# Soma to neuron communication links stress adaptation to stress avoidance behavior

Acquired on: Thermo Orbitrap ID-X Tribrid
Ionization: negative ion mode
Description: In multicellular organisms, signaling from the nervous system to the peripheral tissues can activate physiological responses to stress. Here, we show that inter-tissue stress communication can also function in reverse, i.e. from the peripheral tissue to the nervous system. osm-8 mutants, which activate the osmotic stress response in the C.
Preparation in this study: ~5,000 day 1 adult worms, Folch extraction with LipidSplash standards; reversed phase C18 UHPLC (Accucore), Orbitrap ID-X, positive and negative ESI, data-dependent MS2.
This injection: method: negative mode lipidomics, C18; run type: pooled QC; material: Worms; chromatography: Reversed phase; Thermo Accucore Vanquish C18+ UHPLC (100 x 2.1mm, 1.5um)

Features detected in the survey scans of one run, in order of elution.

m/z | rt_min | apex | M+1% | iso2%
411.2747 | 14.02 | 4.2e4 | - | -
561.3276 | 14.04 | 5.0e4 | - | -
416.2002 | 14.04 | 4.8e4 | - | -
812.5797 | 14.07 | 1.0e5 | 40 | -
499.2908 | 14.07 | 5.5e4 | - | -
926.6090 | 14.09 | 3.2e5 | 53 | 12
830.5909 | 14.09 | 9.9e4 | - | -
598.5412 | 14.09 | 7.8e4 | - | -
836.6570 | 14.09 | 6.3e4 | - | -
787.5959 | 14.09 | 5.6e4 | - | -
411.2019 | 14.09 | 4.5e4 | - | -
847.5807 | 14.12 | 9.3e4 | - | -
736.5278 | 14.15 | 2.2e5 | 51 | -
615.5201 | 14.15 | 1.5e5 | - | -
738.5447 | 14.15 | 1.1e5 | 42 | -
784.5851 | 14.15 | 6.4e4 | - | -
792.5538 | 14.15 | 6.1e4 | - | -
253.1807 | 14.15 | 5.2e4 | - | -
704.5229 | 14.17 | 1.2e5 | 47 | -
808.5849 | 14.17 | 9.4e4 | 61 | -
848.5411 | 14.20 | 1.3e5 | - | -
715.5276 | 14.20 | 6.1e4 | - | -
832.5467 | 14.22 | 1.5e5 | 61 | -
653.5720 | 14.22 | 1.0e5 | - | -
290.1324 | 14.22 | 5.2e4 | - | -
728.5231 | 14.25 | 5.2e4 | - | -
597.4916 | 14.27 | 1.2e5 | - | -
836.6124 | 14.27 | 6.3e4 | - | -
289.9981 | 14.27 | 5.6e4 | - | -
816.6196 | 14.30 | 2.3e5 | 54 | -
915.6402 | 14.30 | 2.1e5 | 49 | -
806.5908 | 14.30 | 9.5e4 | - | -
697.5617 | 14.30 | 8.6e4 | - | -
828.5751 | 14.30 | 8.6e4 | 64 | -
621.4732 | 14.30 | 5.7e4 | - | -
798.5258 | 14.32 | 1.3e5 | - | -
850.5553 | 14.32 | 6.4e4 | - | -
405.2489 | 14.32 | 5.0e4 | - | -
467.3374 | 14.32 | 4.3e4 | - | -
682.5615 | 14.35 | 8.5e4 | - | -
491.2128 | 14.35 | 4.8e4 | - | -
507.2807 | 14.35 | 4.5e4 | - | -
894.6213 | 14.37 | 3.1e5 | 54 | -
774.5643 | 14.37 | 3.1e5 | 43 | -
685.5620 | 14.37 | 3.0e5 | 49 | -
675.5328 | 14.37 | 2.2e5 | 46 | -
761.5927 | 14.37 | 1.7e5 | 44 | -
462.2421 | 14.37 | 6.0e4 | - | -
661.5044 | 14.40 | 2.3e5 | 49 | -
258.1062 | 14.40 | 4.4e4 | - | -
896.6367 | 14.42 | 2.4e5 | 55 | -
764.5586 | 14.42 | 1.9e5 | 49 | -
702.4945 | 14.42 | 1.6e5 | 44 | -
862.5565 | 14.42 | 1.2e5 | - | -
940.6240 | 14.42 | 9.0e4 | 64 | -
914.6086 | 14.42 | 7.8e4 | 71 | -
854.6264 | 14.42 | 7.5e4 | - | -
313.0782 | 14.45 | 3.5e5 | - | -
686.5115 | 14.45 | 1.9e5 | - | -
297.0469 | 14.45 | 1.3e5 | - | -
642.5675 | 14.45 | 1.2e5 | 40 | -
675.4754 | 14.45 | 1.2e5 | - | -
493.4622 | 14.45 | 1.1e5 | - | -
806.5311 | 14.45 | 9.5e4 | - | -
761.5350 | 14.45 | 8.4e4 | - | -
376.1690 | 14.45 | 4.9e4 | - | -
685.5043 | 14.48 | 1.4e5 | - | -
401.2903 | 14.48 | 4.5e4 | - | -
258.1425 | 14.48 | 4.3e4 | - | -
738.5433 | 14.50 | 1.9e5 | 62 | -
303.1811 | 14.50 | 1.2e5 | - | -
794.5316 | 14.50 | 6.8e4 | - | -
908.6370 | 14.50 | 5.7e4 | - | -
281.1029 | 14.50 | 5.2e4 | - | -
754.5378 | 14.53 | 2.3e5 | 49 | -
727.5473 | 14.53 | 2.1e5 | - | -
1486.0846 | 14.53 | 1.8e5 | 84 | -
591.3017 | 14.53 | 7.4e4 | - | -
519.3169 | 14.53 | 4.7e4 | - | -
469.3530 | 14.53 | 4.4e4 | - | -
353.3058 | 14.53 | 4.3e4 | - | -
762.5428 | 14.55 | 1.8e5 | 51 | -
812.5784 | 14.55 | 1.1e5 | - | -
547.2756 | 14.55 | 9.0e4 | - | -
517.2285 | 14.55 | 6.2e4 | - | -
559.3119 | 14.55 | 6.0e4 | - | -
521.2600 | 14.55 | 5.9e4 | - | -
395.1918 | 14.55 | 5.3e4 | - | -
573.2911 | 14.55 | 5.2e4 | - | -
1474.0843 | 14.58 | 1.8e5 | 101 | 54
437.2388 | 14.58 | 5.6e4 | - | -
499.2544 | 14.58 | 5.0e4 | - | -
415.3059 | 14.58 | 4.5e4 | - | -
685.5978 | 14.60 | 4.0e5 | - | -
1462.0851 | 14.60 | 2.5e5 | 75 | -
848.6449 | 14.60 | 1.6e5 | 61 | -
842.6266 | 14.60 | 1.4e5 | - | -
868.5664 | 14.60 | 1.2e5 | 57 | -
623.4886 | 14.60 | 1.1e5 | - | -
451.2180 | 14.60 | 7.5e4 | - | -
947.6658 | 14.60 | 6.9e4 | - | -
505.2287 | 14.60 | 6.3e4 | - | -
589.2859 | 14.60 | 4.4e4 | - | -
885.6410 | 14.60 | 4.3e4 | - | -
483.3321 | 14.60 | 4.2e4 | - | -
577.2860 | 14.60 | 4.2e4 | - | -
455.3010 | 14.63 | 4.9e4 | - | -
415.1603 | 14.63 | 4.4e4 | - | -
439.2332 | 14.63 | 4.4e4 | - | -
563.3068 | 14.63 | 4.4e4 | - | -
499.3271 | 14.63 | 4.3e4 | - | -
830.6263 | 14.65 | 1.2e5 | - | -
772.5849 | 14.65 | 1.1e5 | - | -
816.5750 | 14.65 | 6.5e4 | - | -
591.3383 | 14.65 | 5.3e4 | - | -
834.6406 | 14.65 | 5.2e4 | - | -
411.2020 | 14.65 | 4.6e4 | - | -
357.1187 | 14.65 | 4.4e4 | - | -
270.2517 | 14.65 | 4.3e4 | - | -
531.2807 | 14.68 | 9.2e4 | - | -
421.2438 | 14.68 | 6.2e4 | - | -
561.3276 | 14.68 | 5.6e4 | - | -
545.3325 | 14.68 | 5.4e4 | - | -
455.3734 | 14.68 | 5.2e4 | - | -
325.3110 | 14.68 | 5.1e4 | - | -
434.2108 | 14.70 | 7.1e4 | - | -
649.5041 | 14.70 | 6.5e4 | - | -
785.5880 | 14.70 | 6.5e4 | - | -
573.3275 | 14.70 | 4.6e4 | - | -
731.5701 | 14.73 | 1.6e5 | 55 | -
862.5991 | 14.73 | 5.8e4 | - | -
478.2371 | 14.73 | 5.7e4 | - | -
439.3787 | 14.73 | 4.9e4 | - | -
270.2153 | 14.73 | 4.8e4 | - | -
367.1758 | 14.73 | 4.4e4 | - | -
397.2954 | 14.73 | 4.2e4 | - | -
780.5536 | 14.75 | 3.2e5 | 38 | -
844.6056 | 14.75 | 1.8e5 | 48 | -
920.6371 | 14.75 | 5.7e4 | - | -
461.3115 | 14.75 | 5.5e4 | - | -
425.2904 | 14.75 | 5.4e4 | - | -
427.3423 | 14.75 | 5.3e4 | - | -
914.6085 | 14.75 | 5.0e4 | - | -
940.6240 | 14.78 | 4.0e5 | 58 | 18
638.5074 | 14.78 | 5.5e4 | - | -
405.2489 | 14.78 | 4.8e4 | - | -
485.3115 | 14.78 | 4.4e4 | - | -
642.5677 | 14.81 | 1.3e5 | - | -
861.5961 | 14.81 | 1.1e5 | - | -
896.6367 | 14.81 | 6.1e4 | - | -
337.2359 | 14.81 | 4.6e4 | - | -
688.5267 | 14.83 | 3.4e5 | 41 | -
740.5595 | 14.83 | 2.1e5 | 48 | -
311.1134 | 14.83 | 5.2e4 | - | -
572.4316 | 14.86 | 2.4e5 | 43 | -
580.5305 | 14.86 | 5.5e4 | - | -
682.5983 | 14.88 | 1.8e5 | 44 | -
640.5517 | 14.88 | 1.3e5 | - | -
796.5460 | 14.88 | 9.9e4 | 52 | -
828.6110 | 14.88 | 9.3e4 | - | -
800.5797 | 14.88 | 8.9e4 | - | -
365.2668 | 14.88 | 8.9e4 | - | -
704.5229 | 14.91 | 2.5e5 | - | -
309.2796 | 14.91 | 4.8e4 | - | -
674.5121 | 14.93 | 2.1e5 | - | -
812.5792 | 14.93 | 1.5e5 | 49 | -
765.5625 | 14.93 | 1.3e5 | - | -
395.1918 | 14.93 | 5.5e4 | - | -
274.1012 | 14.93 | 4.5e4 | - | -
448.2265 | 14.93 | 4.4e4 | - | -
812.5415 | 14.96 | 3.0e5 | 38 | -
874.5563 | 14.96 | 1.2e5 | - | -
870.5831 | 14.96 | 8.8e4 | - | -
577.2862 | 14.96 | 4.8e4 | - | -
605.3175 | 14.96 | 4.4e4 | - | -
820.6059 | 14.98 | 2.6e5 | 55 | -
847.6528 | 14.98 | 1.9e5 | - | -
816.5748 | 14.98 | 1.6e5 | 53 | -
945.6322 | 14.98 | 1.3e5 | - | -
598.5162 | 14.98 | 1.0e5 | - | -
695.5027 | 14.98 | 9.2e4 | - | -
808.5462 | 15.01 | 1.5e5 | 62 | -
349.1862 | 15.01 | 4.8e4 | - | -
559.3484 | 15.01 | 4.7e4 | - | -
393.2125 | 15.01 | 4.6e4 | - | -
672.5777 | 15.03 | 2.6e5 | 42 | -
612.5566 | 15.03 | 1.4e5 | 58 | -
719.3136 | 15.03 | 5.7e4 | - | -
474.2861 | 15.03 | 4.6e4 | - | -
323.1497 | 15.03 | 4.3e4 | - | -
850.5567 | 15.06 | 1.7e5 | 57 | -
611.4888 | 15.06 | 8.7e4 | - | -
563.2705 | 15.06 | 4.8e4 | - | -
371.1343 | 15.06 | 4.3e4 | - | -
713.5929 | 15.08 | 3.9e5 | 44 | -
899.6454 | 15.08 | 1.4e5 | 48 | -
834.5602 | 15.08 | 6.7e4 | - | -
782.5311 | 15.11 | 8.5e4 | - | -
745.5381 | 15.11 | 8.5e4 | - | -
843.6915 | 15.13 | 1.4e5 | - | -
